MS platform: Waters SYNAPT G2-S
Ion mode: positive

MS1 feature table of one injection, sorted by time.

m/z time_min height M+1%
687.440 12.40 1.4e3 -
754.486 12.40 1.2e3 -
768.161 12.40 1.2e3 -
738.486 12.46 1.8e3 -
735.461 12.46 1.7e3 -
750.466 12.46 1.7e3 -
736.478 12.46 1.4e3 -
804.516 12.46 1.3e3 -
724.465 12.54 1.7e3 -
681.431 12.54 1.7e3 -
699.634 12.54 1.4e3 -
759.564 12.54 1.3e3 -
719.796 12.54 1.1e3 -
802.525 12.54 1.1e3 -
742.466 12.60 1.7e3 -
684.426 12.60 1.1e3 -
793.499 12.66 1.7e3 -
733.348 12.66 1.1e3 -
171.100 12.66 9.9e2 -
749.483 12.74 1.7e3 -
171.149 12.74 1.5e3 -
700.448 12.74 1.3e3 -
775.496 12.80 2.0e3 -
751.474 12.80 1.6e3 -
829.532 12.80 1.2e3 -
742.077 12.80 1.2e3 -
708.461 12.88 1.4e3 -
123.092 12.88 1.1e3 -
729.457 12.94 2.1e3 -
273.167 12.94 1.3e3 -
173.079 13.02 1.8e3 -
748.483 13.02 1.7e3 -
771.495 13.02 1.5e3 -
780.551 13.02 1.3e3 -
279.093 13.08 1.1e3 -
685.440 13.22 1.3e3 -
229.141 13.28 3.1e3 -
217.105 13.28 2.9e3 -
769.590 13.28 1.4e3 -
784.495 13.28 1.3e3 -
